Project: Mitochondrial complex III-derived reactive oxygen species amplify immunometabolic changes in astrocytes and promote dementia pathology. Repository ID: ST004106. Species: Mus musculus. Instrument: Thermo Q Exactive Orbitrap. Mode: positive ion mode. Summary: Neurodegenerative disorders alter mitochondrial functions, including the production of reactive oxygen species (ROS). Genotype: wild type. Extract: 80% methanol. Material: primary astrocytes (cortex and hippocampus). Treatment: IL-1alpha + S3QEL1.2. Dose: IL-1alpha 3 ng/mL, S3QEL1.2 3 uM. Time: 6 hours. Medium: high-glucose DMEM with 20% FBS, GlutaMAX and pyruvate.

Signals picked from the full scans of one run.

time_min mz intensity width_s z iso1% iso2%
6.70 413.155 3.8e5 13 1 28 -
6.70 171.112 3.8e5 67 - - -
6.70 416.142 2.5e5 15 1 32 -
6.70 248.076 1.8e5 17 - - -
6.70 473.093 1.3e5 15 1 42 -
6.70 735.571 1.1e5 34 - - -
6.70 148.076 1.1e5 13 - - -
6.70 104.061 6.5e4 12 - - -
6.70 353.133 6.2e4 12 - - -
6.70 330.008 6.1e4 21 - - -
6.70 584.171 5.7e4 13 - - -
6.70 258.108 5.5e4 7 - - -
6.70 204.042 5.5e4 9 - - -
6.70 132.052 4.9e4 10 - - -
6.70 215.157 4.6e4 23 - - -
6.70 172.152 4.5e4 88 - - -
6.70 540.689 4.2e4 5 - - -
6.70 435.673 4.0e4 9 - - -
6.70 404.217 3.8e4 9 - - -
6.72 234.077 4.1e5 27 1 10 -
6.72 394.160 3.7e5 13 1 41 12
6.72 562.176 2.7e5 13 1 36 23
6.72 451.111 1.6e5 12 1 29 9
6.72 91.054 1.4e5 10 - - -
6.72 77.038 1.3e5 9 - - -
6.72 727.245 9.9e4 10 1 68 40
6.72 251.076 9.8e4 16 - - -
6.72 119.073 9.2e4 15 - - -
6.72 783.570 8.5e4 27 - - -
6.72 375.115 8.5e4 13 - - -
6.72 147.076 6.6e4 13 - - -
6.72 870.338 5.8e4 6 - - -
6.72 704.576 5.4e4 11 - - -
6.72 373.321 4.0e4 192 - - -
6.72 168.077 4.0e4 7 - - -
6.72 388.029 3.9e4 13 - - -
6.72 128.143 3.7e4 6 - - -
6.74 397.110 2.7e5 16 1 27 -
6.74 495.074 7.9e4 16 - - -
6.74 150.063 7.5e4 12 - - -
6.74 311.135 6.5e4 17 - - -
6.74 193.154 6.2e4 21 - - -
6.74 172.075 6.0e4 15 - - -
6.74 79.054 4.5e4 15 - - -
6.74 126.091 4.1e4 6 - - -
6.74 169.133 3.6e4 64 - - -
6.74 622.185 3.6e4 11 - - -
6.74 399.143 3.5e4 13 - - -
6.74 353.146 3.4e4 7 - - -
6.76 147.112 4.0e5 27 - - -
6.76 207.081 1.3e5 58 - - -
6.76 158.165 1.2e5 36 - - -
6.76 166.073 1.0e5 18 - - -
6.76 151.144 7.7e4 11 - - -
6.76 339.080 5.3e4 7 - - -
6.76 185.092 5.1e4 80 - - -
6.76 166.060 5.0e4 11 - - -
6.76 165.078 4.4e4 12 - - -
6.76 126.021 4.0e4 12 - - -
6.76 785.587 3.7e4 15 - - -
6.76 161.071 3.1e4 15 - - -
6.78 76.076 4.1e5 13 - - -
6.78 148.097 3.2e5 15 - - -
6.78 291.100 1.4e5 16 - - -
6.78 245.149 1.3e5 13 - - -
6.78 104.057 9.9e4 12 - - -
6.78 327.059 7.7e4 16 - - -
6.78 120.056 6.8e4 10 - - -
6.78 199.180 6.3e4 211 - - -
6.78 415.152 6.0e4 13 - - -
6.78 166.028 5.6e4 12 - - -
6.78 134.060 4.8e4 10 - - -
6.78 295.027 4.6e4 16 - - -
6.78 153.051 4.3e4 10 - - -
6.78 133.076 3.9e4 12 - - -
6.78 155.087 3.5e4 7 - - -
6.80 118.122 1.8e5 9 - - -
6.80 104.107 1.3e5 7 - - -
6.80 120.048 1.1e5 44 - - -
6.80 134.129 5.1e4 12 - - -
6.80 181.014 4.6e4 27 - - -
6.80 349.040 4.5e4 10 - - -
6.80 185.165 4.2e4 214 - - -
6.80 128.953 4.2e4 9 - - -
6.80 241.104 4.0e4 12 - - -
6.80 317.097 3.9e4 5 - - -
6.80 693.259 3.8e4 5 - - -
6.80 323.053 3.1e4 13 - - -
6.82 484.228 3.0e5 9 1 43 -
6.82 164.070 1.3e5 16 - - -
6.82 152.070 1.0e5 33 - - -
6.82 183.974 8.1e4 171 - - -
6.82 361.178 6.1e4 9 - - -
6.82 215.139 5.5e4 33 - - -
6.82 181.162 4.3e4 192 - - -
6.82 176.122 4.1e4 24 - - -
6.82 150.091 3.2e4 12 - - -
6.84 133.099 2.5e5 5 - - -
6.84 379.170 2.5e5 11 1 26 22
6.84 506.210 1.7e5 10 1 38 -
6.84 528.192 1.2e5 9 1 56 -
6.84 234.022 8.2e4 9 - - -
6.84 401.152 6.8e4 7 - - -
6.84 184.073 5.6e4 19 - - -
6.84 124.075 4.1e4 6 - - -
6.84 148.993 3.7e4 10 - - -
6.84 371.207 3.5e4 18 - - -
6.86 117.113 1.9e5 24 - - -
6.86 382.158 1.5e5 11 1 21 -
6.86 132.987 1.4e5 13 - - -
6.86 153.090 1.1e5 26 - - -
6.86 363.126 8.0e4 12 - - -
6.86 305.095 6.9e4 10 - - -
6.86 417.126 6.3e4 8 - - -
6.86 283.113 5.8e4 7 - - -
6.86 86.093 5.3e4 6 - - -
6.86 439.108 5.1e4 10 - - -
6.86 208.081 4.1e4 31 - - -
6.86 423.134 3.7e4 8 - - -
6.88 450.244 4.5e5 11 1 31 12
6.88 472.226 2.1e5 11 1 38 -
6.88 132.123 7.9e4 12 - - -
6.88 133.110 6.6e4 6 - - -
6.88 809.586 6.3e4 23 - - -
6.88 169.097 5.9e4 18 - - -
6.90 204.133 3.7e5 13 - - -
6.90 360.176 2.1e5 12 - - -
6.90 494.208 1.7e5 11 1 36 -
6.90 205.120 1.5e5 6 - - -
6.90 204.111 1.4e5 16 - - -
6.90 289.069 5.2e4 11 - - -
6.90 75.031 4.7e4 5 - - -
6.90 164.930 4.5e4 7 - - -
6.92 226.104 2.0e5 16 - - -
6.92 132.111 1.8e5 14 - - -
6.92 145.049 1.0e5 10 - - -
6.92 270.148 8.2e4 24 - - -
6.92 334.100 5.8e4 12 - - -
6.92 736.573 5.6e4 8 - - -
6.92 116.107 5.6e4 12 - - -
6.92 812.610 5.5e4 23 - - -
6.92 87.093 5.5e4 4 - - -
6.92 191.048 4.7e4 6 - - -
6.92 127.123 4.4e4 12 - - -
6.92 554.216 4.3e4 6 - - -
6.94 761.587 3.7e5 37 1 28 -
6.94 202.118 2.3e5 17 - - -
6.94 160.097 1.8e5 12 - - -
6.94 786.598 1.3e5 26 1 65 -
6.94 85.028 1.1e5 10 - - -
6.94 461.226 9.1e4 11 - - -
6.94 789.617 6.4e4 13 - - -
6.94 285.164 5.3e4 10 - - -
6.96 214.091 1.8e5 36 - - -
6.96 205.120 1.6e5 7 - - -
6.96 162.076 9.0e4 12 - - -
6.96 217.092 7.8e4 11 - - -
6.96 350.171 5.6e4 8 - - -
6.96 462.221 5.5e4 11 - - -
6.96 127.038 3.4e4 6 - - -
6.98 383.142 1.6e5 14 - - -
6.98 591.305 9.6e4 10 1 53 -
6.98 236.124 9.0e4 17 - - -
6.98 75.031 7.6e4 8 - - -
6.98 102.091 7.4e4 11 - - -
6.98 818.635 5.8e4 12 - - -
7.00 438.242 3.9e5 12 1 35 14
7.00 142.035 5.6e4 24 - - -
7.00 516.261 5.5e4 10 - - -
7.00 350.712 5.4e4 8 - - -
7.00 701.420 4.8e4 7 - - -
7.00 307.147 4.3e4 6 - - -
7.00 149.023 3.4e4 36 - - -
7.02 86.093 7.8e4 5 - - -
7.02 349.176 7.1e4 10 - - -
7.02 700.417 6.5e4 11 - - -
7.02 132.066 5.5e4 13 - - -
7.04 118.079 1.5e5 15 - - -
7.04 223.165 1.3e5 13 - - -
7.04 321.201 8.0e4 13 - - -
7.04 119.093 5.6e4 13 - - -
7.04 177.069 5.5e4 14 - - -
7.04 178.143 3.9e4 15 - - -
7.06 118.081 4.5e5 11 - - -
7.06 118.072 6.7e4 9 - - -
7.06 139.086 4.0e4 8 - - -
7.08 209.092 4.0e5 16 - - -
7.08 196.004 7.3e4 12 - - -
7.08 174.112 3.7e4 27 - - -
7.08 249.081 3.6e4 9 - - -
7.08 752.556 3.6e4 22 - - -
7.08 460.238 3.4e4 15 - - -
7.10 119.083 3.6e5 15 - - -
7.10 156.042 3.1e5 10 - - -
7.10 177.136 1.2e5 15 - - -
7.10 102.055 1.2e5 92 - - -
7.10 237.075 4.2e4 7 - - -
7.10 203.110 3.4e4 11 - - -
7.10 213.159 3.2e4 19 - - -
7.12 235.165 3.2e5 10 1 14 -
